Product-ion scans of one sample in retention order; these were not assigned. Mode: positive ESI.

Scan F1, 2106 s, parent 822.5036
peaks = [(370.2402,0.02),(386.1425,0.30),(548.4432,0.01),(588.4352,0.02),(604.3467,1.00),(605.1828,0.01),(639.5656,0.01),(724.5547,0.02),(763.5157,0.03),(766.4817,0.08),(804.2998,0.01)]

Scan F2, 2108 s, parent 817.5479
peaks = [(184.0190,0.14),(433.4009,0.18),(463.3089,0.09),(505.2458,1.00),(576.3415,0.10),(599.5229,0.10),(632.6386,0.23),(651.6140,0.10),(681.6425,0.09),(689.5427,0.14),(719.7770,0.10),(758.6428,0.09),(781.5712,0.12),(799.5670,0.23)]

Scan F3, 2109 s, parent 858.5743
peaks = [(184.0592,1.00),(185.1303,0.10),(219.0953,0.11),(403.3108,0.11),(491.5669,0.09),(673.6409,0.28),(696.6460,0.11),(760.7579,0.09),(771.4690,0.23),(798.6946,0.09),(826.3928,0.16),(834.0715,0.09),(840.3694,0.34),(841.4722,0.48)]

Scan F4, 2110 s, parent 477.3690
peaks = [(123.0116,0.15),(164.8502,0.10),(219.9922,0.16),(221.0489,0.10),(347.3483,0.13),(391.6526,0.20),(392.7467,0.12),(403.1502,0.10),(404.2906,0.21),(417.4944,0.09),(419.2612,0.13),(445.3912,0.10),(459.3283,1.00),(460.3957,0.62)]

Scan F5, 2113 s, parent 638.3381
peaks = [(311.3387,0.05),(350.1469,0.04),(433.2458,0.06),(517.2962,0.04),(527.3344,0.05),(553.5276,0.04),(554.1627,0.07),(565.3114,0.05),(579.2472,0.14),(579.8980,0.04),(582.3867,0.10),(583.3491,1.00),(621.4432,0.15),(622.5116,0.07)]

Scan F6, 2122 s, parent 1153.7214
peaks = [(575.0212,0.33),(643.5177,0.46),(718.5005,0.32),(748.5094,0.38),(928.7163,0.40),(1006.4054,0.49),(1007.7853,0.36),(1053.6111,0.38),(1066.6215,0.35),(1111.4348,1.00),(1114.4303,0.92),(1129.0459,0.51),(1135.8014,0.32),(1144.5767,0.73)]

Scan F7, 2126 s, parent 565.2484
peaks = [(171.0924,0.04),(271.2797,0.03),(279.1673,0.02),(335.2441,0.05),(371.1003,0.02),(424.4794,0.02),(453.2153,0.05),(479.1386,0.02),(505.4276,0.02),(509.2073,1.00),(535.2969,0.06),(546.6600,0.03),(547.5157,0.12),(548.4460,0.07)]

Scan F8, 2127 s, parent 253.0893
peaks = [(151.1803,0.05),(169.0642,0.06),(175.1384,0.17),(177.0413,0.14),(179.0916,0.06),(193.0725,0.51),(194.9942,0.69),(197.0367,0.05),(209.2180,0.14),(211.0634,0.67),(217.1434,0.16),(225.2672,0.06),(235.1196,1.00),(236.0916,0.05)]

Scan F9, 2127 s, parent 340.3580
peaks = [(305.3127,0.01),(323.3235,0.01),(324.9859,0.02),(340.3573,1.00)]

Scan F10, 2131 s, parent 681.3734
peaks = [(493.4831,0.14),(541.1655,0.15),(561.6469,0.16),(596.1437,0.13),(598.8804,0.16),(606.9667,0.16),(619.4997,0.24),(621.0967,0.14),(637.0773,0.18),(638.7717,0.18),(644.9136,0.22),(651.2766,0.23),(663.1871,1.00),(664.0697,0.21)]

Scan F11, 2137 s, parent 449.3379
peaks = [(244.1838,0.12),(291.2760,0.32),(317.2374,0.15),(347.0511,0.23),(364.9579,0.15),(371.3103,0.24),(389.2380,0.47),(390.4364,0.21),(393.0562,0.77),(394.0981,0.19),(406.1200,0.14),(407.2982,0.12),(431.3141,1.00),(432.3670,0.40)]

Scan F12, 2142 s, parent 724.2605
peaks = [(184.0078,0.08),(497.5877,0.08),(504.7570,0.05),(505.4223,0.06),(625.5621,0.32),(626.5179,0.16),(663.6351,0.06),(664.5312,0.14),(665.7279,0.06),(681.6328,0.07),(683.3351,1.00),(705.6329,0.11),(706.5966,0.47),(707.6371,0.05)]

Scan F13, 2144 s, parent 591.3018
peaks = [(359.1809,0.05),(423.1875,0.04),(450.4752,0.03),(453.3352,0.06),(479.2891,0.06),(509.3757,0.06),(529.6082,0.03),(530.5320,0.03),(535.2238,1.00),(561.5760,0.03),(572.5087,0.06),(573.4335,0.26),(574.4668,0.30),(582.6667,0.04)]

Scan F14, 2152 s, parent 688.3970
peaks = [(431.2346,0.60),(432.1598,0.68),(433.1523,0.81),(492.0175,0.38),(503.3939,0.76),(603.1848,0.50),(628.0202,0.82),(632.2571,0.76),(644.2654,0.54),(645.6299,0.39),(656.6393,0.49),(670.1457,0.94),(670.8993,1.00),(671.6163,0.52)]

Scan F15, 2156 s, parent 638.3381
peaks = [(133.9495,0.03),(165.8051,0.04),(197.7699,0.04),(221.1614,0.03),(283.2645,0.04),(337.0252,0.04),(393.0862,0.09),(394.0905,0.06),(470.4369,0.04),(525.1724,0.07),(526.1832,0.35),(581.2402,0.10),(582.2456,1.00),(614.3945,0.03)]

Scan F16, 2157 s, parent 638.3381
peaks = [(311.3605,0.04),(365.3514,0.02),(514.6626,0.04),(526.3616,0.04),(553.1608,0.02),(577.8098,0.03),(581.2462,0.16),(582.2827,1.00),(594.3174,0.02),(595.1153,0.02),(620.2925,0.05),(621.3392,0.09),(623.3602,0.02),(629.7387,0.05)]

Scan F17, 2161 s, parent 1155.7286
peaks = [(833.5233,0.45),(843.2075,0.40),(953.6948,0.33),(996.8275,0.40),(1019.8303,0.56),(1071.1807,0.33),(1099.5833,1.00),(1105.4438,0.33),(1110.3662,0.40),(1111.4062,0.88),(1112.5929,0.33),(1123.7500,0.39),(1126.0829,0.31),(1137.7482,0.33)]

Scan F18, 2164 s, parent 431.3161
peaks = [(98.9843,1.00),(208.9530,0.43),(210.9499,0.23),(311.2566,0.01),(312.2977,0.01),(318.9225,0.04),(320.9193,0.08),(361.0263,0.01),(363.9593,0.01),(372.9607,0.02),(413.0755,0.03)]

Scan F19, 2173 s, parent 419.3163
peaks = [(85.0968,0.09),(113.1542,0.06),(127.0694,0.42),(141.0886,0.09),(148.9826,0.14),(261.0957,0.19),(275.1097,1.00),(279.1911,0.03),(288.3481,0.01),(289.1538,0.21),(293.1720,0.23),(307.1302,0.03),(401.3164,0.02),(402.2910,0.01)]

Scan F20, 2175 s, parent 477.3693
peaks = [(356.2888,0.08),(365.2383,0.10),(391.9667,0.10),(393.0184,0.12),(399.4003,0.08),(415.2419,0.10),(416.8944,0.07),(419.2087,0.11),(433.1110,0.10),(435.0886,0.12),(449.0439,0.09),(456.5282,0.07),(459.3043,1.00),(460.4755,0.35)]

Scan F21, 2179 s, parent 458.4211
peaks = [(156.1128,0.01),(174.0731,0.25),(316.9152,0.01),(325.3232,0.43),(326.3722,0.05),(383.2454,0.01),(398.0938,0.01),(399.0953,0.01),(400.1211,0.01),(414.1332,0.01),(416.0508,0.01),(440.4437,0.04),(441.2901,0.05),(458.4248,1.00)]

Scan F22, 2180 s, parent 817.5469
peaks = [(184.0731,1.00),(185.0776,0.12),(195.0015,0.09),(242.2767,0.06),(313.2760,0.08),(323.2703,0.08),(373.1018,0.06),(380.2500,0.11),(412.8643,0.06),(433.2247,0.09),(482.6610,0.06),(505.2334,0.09),(677.9551,0.06),(751.1423,0.06)]

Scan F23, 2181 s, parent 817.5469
peaks = [(184.0822,0.73),(433.2956,0.28),(505.3442,1.00),(632.7091,0.35),(645.5638,0.31),(688.4862,0.51),(691.3246,0.26),(719.6289,0.32),(744.6079,0.35),(757.5450,0.30),(758.4994,0.52),(773.4485,0.37),(799.5216,0.28),(800.3989,0.24)]

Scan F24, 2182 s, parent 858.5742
peaks = [(184.0042,1.00),(503.3042,0.26),(620.6786,0.13),(673.6742,0.19),(756.9473,0.17),(771.5133,0.64),(773.6172,0.15),(799.4302,0.41),(800.4724,0.17),(814.6553,0.16),(819.0509,0.12),(822.7458,0.14),(840.4862,0.54),(841.5779,0.53)]

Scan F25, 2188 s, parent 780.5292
peaks = [(146.9817,0.13),(149.1080,0.03),(166.1169,0.04),(184.0732,1.00),(338.0045,0.03),(366.6504,0.03),(398.1833,0.03),(544.2591,0.03),(556.9918,0.03),(562.2498,0.05),(597.4850,0.15),(684.2407,0.04),(720.3984,0.06),(763.7700,0.03)]

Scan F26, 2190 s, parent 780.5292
peaks = [(184.1443,0.11),(532.2405,0.05),(562.2864,0.13),(590.3374,0.05),(597.5812,0.19),(634.9121,0.05),(638.7216,0.05),(685.3162,0.09),(720.4232,0.16),(721.5281,1.00),(724.4099,0.06),(737.3617,0.06),(752.5188,0.05),(762.5446,0.07)]

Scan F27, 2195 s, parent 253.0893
peaks = [(59.0383,0.22),(123.1014,0.08),(169.0918,0.08),(175.0477,0.24),(177.0608,0.18),(192.9935,0.56),(193.9824,0.06),(195.0550,0.80),(197.2220,0.10),(207.2473,0.17),(211.0726,0.80),(217.2011,0.19),(225.2419,0.10),(235.1449,1.00)]

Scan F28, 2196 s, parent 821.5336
peaks = [(339.3412,0.57),(385.3616,0.13),(386.2050,0.26),(483.3439,0.28),(565.3633,0.12),(604.5327,0.90),(636.5160,0.10),(723.6578,1.00),(734.7679,0.10),(761.4863,0.14),(762.6949,0.24),(803.0564,0.11),(803.7338,0.27),(821.5392,0.70)]

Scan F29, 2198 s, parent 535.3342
peaks = [(367.1458,0.12),(423.2085,1.00),(479.2704,0.24),(535.3334,0.02)]

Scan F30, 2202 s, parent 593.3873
peaks = [(163.0757,0.57),(371.1209,0.34),(517.5663,0.26),(533.3236,0.47),(534.4547,0.23),(535.3594,0.54),(537.2569,0.27),(550.0608,0.21),(561.4145,0.25),(574.6215,0.38),(575.5114,1.00),(576.6961,0.52),(584.2755,0.38),(585.2334,0.80)]

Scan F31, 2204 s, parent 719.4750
peaks = [(183.9767,1.00),(184.8731,0.11),(219.1013,0.09),(341.0685,0.07),(465.2227,0.21),(466.1089,0.46),(484.1719,0.09),(524.3873,0.07),(573.5134,0.08),(631.6522,0.10),(634.2463,0.09),(700.8929,0.08),(701.5999,0.42),(702.5676,0.21)]

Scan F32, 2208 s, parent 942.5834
peaks = [(682.4688,0.40),(795.7490,0.28),(824.5439,0.31),(857.0054,0.35),(857.6373,1.00),(863.6591,0.35),(879.7781,0.39),(882.5824,0.37),(901.9528,0.30),(906.4943,0.40),(911.5737,0.29),(923.7391,0.33),(924.5493,0.65),(925.6742,0.50)]

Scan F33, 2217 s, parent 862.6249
peaks = [(383.1294,0.13),(503.2449,0.13),(677.8560,0.43),(709.0408,0.15),(763.4359,0.12),(764.8864,0.12),(775.6079,1.00),(778.5608,0.35),(796.8566,0.12),(804.3988,0.18),(826.5601,0.12),(832.9357,0.18),(844.7107,0.89),(845.6309,0.12)]

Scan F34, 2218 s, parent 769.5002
peaks = [(120.9661,0.67),(135.1172,0.04),(184.0731,0.55),(185.0763,0.05),(195.0020,0.08),(311.2579,0.97),(313.2734,0.06),(333.2399,0.13),(337.2747,0.06),(339.2890,1.00),(361.2708,0.11),(413.2005,0.04),(431.2162,0.70),(459.2474,0.53)]

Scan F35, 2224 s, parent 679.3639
peaks = [(184.0731,0.29),(185.1248,0.20),(393.4078,0.12),(491.1651,0.12),(492.9700,0.13),(561.5358,0.18),(574.8033,0.19),(594.2352,0.33),(619.3257,0.46),(621.2233,0.20),(633.5713,0.14),(661.4861,0.62),(662.4188,1.00),(667.7181,0.18)]

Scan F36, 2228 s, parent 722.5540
peaks = [(133.0855,0.01),(184.0731,0.10),(185.0770,0.02),(186.0784,0.01),(203.0522,0.01),(247.2078,0.01),(266.2837,0.01),(476.1775,0.01),(504.1732,0.01),(542.4893,0.01),(560.5009,0.02),(561.5034,0.01),(722.5532,1.00)]

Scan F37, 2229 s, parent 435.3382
peaks = [(98.9842,1.00),(100.9885,0.01),(149.0224,0.01),(208.9530,0.09),(210.9499,0.28),(212.9469,0.10),(320.9160,0.01),(322.9149,0.04),(324.9148,0.01),(435.3442,0.11)]

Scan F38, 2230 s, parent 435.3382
peaks = [(142.1516,0.04),(210.9920,0.09),(212.9109,0.04),(275.3040,0.04),(276.1805,0.05),(277.1765,0.05),(290.1644,0.05),(295.1616,0.07),(320.9228,0.35),(322.9263,1.00),(324.0849,0.09),(324.8863,0.33),(417.3192,0.13),(418.2211,0.04)]

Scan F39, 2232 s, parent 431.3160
peaks = [(98.9843,1.00),(208.9529,0.36),(210.9499,0.18),(312.2983,0.01),(318.9216,0.02),(320.9192,0.06),(361.0218,0.01),(372.9605,0.02),(373.9553,0.01),(413.0753,0.02)]

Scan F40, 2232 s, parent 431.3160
peaks = [(208.8880,0.10),(210.8684,0.06),(318.8781,0.50),(320.8655,1.00),(321.8783,0.01),(343.1181,0.02),(375.4409,0.01),(413.1114,0.03)]

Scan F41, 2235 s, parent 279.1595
peaks = [(123.0959,0.07),(152.0840,0.05),(167.0203,0.38),(177.0773,0.12),(204.9761,0.49),(215.0382,0.07),(221.2574,0.06),(223.1921,0.12),(233.1801,0.09),(234.1328,0.12),(236.2408,0.07),(261.2433,0.46),(262.2044,0.19),(279.1553,1.00)]

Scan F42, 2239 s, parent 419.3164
peaks = [(85.0918,0.09),(113.1156,0.04),(127.0572,0.39),(141.1814,0.05),(148.9624,0.30),(261.1022,0.12),(275.0649,1.00),(289.1878,0.20),(293.1571,0.26),(297.2440,0.02),(307.2554,0.03),(375.0369,0.02),(401.2773,0.07),(402.3848,0.04)]

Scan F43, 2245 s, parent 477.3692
peaks = [(277.2300,0.07),(323.2745,0.10),(351.1019,0.06),(379.4106,0.15),(416.8760,0.23),(419.4313,0.14),(421.2686,0.09),(432.4177,0.06),(433.0303,0.08),(458.6530,0.11),(459.4131,0.43),(460.3733,0.35),(468.7576,0.06),(477.3629,1.00)]

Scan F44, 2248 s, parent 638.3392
peaks = [(117.9767,0.03),(169.8323,0.03),(186.8701,0.03),(283.2613,0.05),(311.2908,0.05),(337.0247,0.05),(393.0858,0.11),(394.0892,0.10),(402.9849,0.03),(470.1258,0.05),(525.1780,0.14),(526.1820,0.31),(581.2444,0.13),(582.2452,1.00)]

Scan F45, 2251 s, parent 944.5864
peaks = [(508.1685,0.42),(782.6649,1.00),(827.7400,0.60),(843.1849,0.50),(846.7294,0.42),(855.4247,0.61),(856.7191,0.43),(857.6243,0.44),(859.5913,0.73),(884.7046,0.78),(888.6333,0.55),(909.8871,0.60),(925.7621,0.85),(927.5153,0.66)]

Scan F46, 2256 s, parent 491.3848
peaks = [(270.2565,0.21),(371.2709,0.16),(392.2530,0.12),(406.0601,0.23),(419.3300,0.12),(431.0374,0.22),(432.4382,0.11),(438.3606,0.11),(447.2642,0.13),(449.0870,0.16),(473.4153,1.00),(474.3536,0.40),(475.1265,0.36),(482.7998,0.39)]

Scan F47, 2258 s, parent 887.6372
peaks = [(455.3076,0.36),(601.7289,0.32),(602.4542,0.29),(627.6600,0.28),(725.9954,0.23),(789.8828,0.34),(800.4246,0.32),(801.6066,0.23),(828.4752,0.28),(829.6313,0.42),(831.6201,1.00),(860.5977,0.23),(868.8156,0.22),(869.7471,0.29)]

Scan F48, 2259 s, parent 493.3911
peaks = [(265.2931,0.16),(351.2458,0.08),(383.3340,0.10),(384.9352,0.10),(430.1970,0.12),(431.4195,0.10),(433.4186,0.31),(434.5243,0.13),(448.5085,0.08),(450.6637,0.11),(451.3251,0.14),(474.7771,0.21),(475.4980,1.00),(485.0587,0.08)]

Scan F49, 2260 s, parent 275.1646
peaks = [(177.1888,0.25),(178.9680,0.09),(181.2004,0.19),(184.9961,0.16),(187.2376,0.11),(215.0924,0.56),(230.2692,0.16),(233.1681,1.00),(247.2338,0.15)]

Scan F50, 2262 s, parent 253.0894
peaks = [(111.1165,0.07),(168.9248,0.14),(175.1623,0.12),(177.0666,0.17),(193.0060,0.50),(195.0898,0.36),(197.1867,0.11),(207.2248,0.14),(211.0206,0.67),(212.1218,0.07),(217.2671,0.20),(225.1584,0.11),(235.1910,1.00),(236.1638,0.16)]

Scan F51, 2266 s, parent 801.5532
peaks = [(184.0365,1.00),(186.9472,0.14),(573.3285,0.15),(581.5809,0.23),(641.2119,0.14),(673.3644,0.19),(701.4917,0.14),(703.5482,0.21),(714.2954,0.12),(742.4376,0.46),(745.4639,0.38),(758.5570,0.27),(769.4846,0.19),(783.5953,0.86)]

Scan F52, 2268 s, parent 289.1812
peaks = [(106.1119,0.29),(137.1548,0.18),(155.0633,0.10),(177.2079,0.14),(182.9140,0.15),(187.0941,0.10),(229.0976,0.14),(230.1022,0.10),(233.0890,0.11),(243.1250,0.19),(245.1725,0.15),(257.1293,0.18),(260.9930,0.18),(271.2596,1.00)]

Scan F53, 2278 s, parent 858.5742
peaks = [(184.0200,1.00),(502.4682,0.24),(504.2955,0.37),(534.4921,0.29),(673.6945,0.36),(771.3335,0.34),(773.6779,0.22),(798.3514,0.21),(799.7084,0.31),(800.7324,0.22),(801.6199,0.41),(840.3531,0.74),(840.9709,0.23),(841.8313,0.26)]

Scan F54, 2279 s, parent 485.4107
peaks = [(138.1357,0.13),(276.3345,0.03),(320.3665,0.12),(335.2219,0.03),(358.3627,0.04),(385.4239,0.19),(386.4014,0.25),(388.3164,0.28),(403.3589,0.42),(404.3927,0.07),(427.2297,0.03),(467.3970,0.46),(468.4755,0.08),(485.4179,1.00)]

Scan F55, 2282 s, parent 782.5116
peaks = [(146.9817,0.09),(184.0731,0.27),(203.1420,0.02),(219.1742,1.00),(260.1644,0.46),(303.1703,0.21),(346.1758,0.34),(564.3459,0.01),(577.5173,0.03),(599.4996,0.07),(641.5111,0.01),(723.4903,0.02)]

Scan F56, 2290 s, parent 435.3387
peaks = [(127.0931,0.09),(141.1831,0.09),(142.1662,0.07),(210.8787,0.08),(275.1883,0.06),(276.1178,0.11),(277.1095,0.15),(290.2568,0.13),(291.1801,0.13),(320.8759,0.32),(322.8727,1.00),(323.9212,0.08),(324.9094,0.33),(417.3211,0.07)]

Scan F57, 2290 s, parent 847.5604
peaks = [(184.0727,0.22),(205.1588,0.18),(219.1741,1.00),(280.9717,0.07),(311.2514,0.07),(312.0247,0.06),(313.2674,0.07),(318.0311,0.07),(325.0971,0.06),(378.7393,0.06),(461.3467,0.06),(552.3461,0.06),(615.3962,0.06),(749.5501,0.14)]

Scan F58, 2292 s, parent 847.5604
peaks = [(219.1618,0.14),(298.9976,0.18),(375.2725,0.09),(509.3179,0.11),(552.4591,0.63),(640.7743,0.13),(694.5800,0.10),(703.5878,0.14),(749.5969,0.09),(760.3978,0.11),(770.5586,1.00),(787.0890,0.08),(788.7295,0.11),(829.6156,0.55)]

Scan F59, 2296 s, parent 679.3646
peaks = [(295.0731,0.14),(309.3093,0.24),(353.2074,0.13),(355.4304,0.14),(366.9682,0.19),(467.5724,0.16),(475.4900,0.13),(519.6902,0.14),(530.4681,0.16),(561.3287,0.13),(660.8397,1.00),(661.6387,0.25),(662.4100,0.13),(666.2863,0.15)]

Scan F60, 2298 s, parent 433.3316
peaks = [(99.1235,0.10),(127.0926,0.47),(141.1051,0.58),(149.0816,0.05),(208.9887,0.01),(275.1255,0.82),(287.9993,0.03),(289.1463,1.00),(293.2010,0.24),(307.2686,0.20),(319.0020,0.02),(320.9748,0.07),(322.8776,0.05)]

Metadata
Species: Homo sapiens
Instrument: LTQ Orbitrap Velos
Preparation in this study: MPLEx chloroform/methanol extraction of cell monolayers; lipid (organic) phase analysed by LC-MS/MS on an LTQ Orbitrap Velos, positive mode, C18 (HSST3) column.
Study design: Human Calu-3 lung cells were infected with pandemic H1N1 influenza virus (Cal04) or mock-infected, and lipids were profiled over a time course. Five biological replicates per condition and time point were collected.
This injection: extract: MPLEx chloroform/methanol, organic phase (lipids); material: cultured lung cells, lipid extract; method: lipidomics LC-MS/MS, positive mode, C18 column, LTQ Orbitrap Velos; strain: Calu-3; treatment: mock infection; time: 0 h
Data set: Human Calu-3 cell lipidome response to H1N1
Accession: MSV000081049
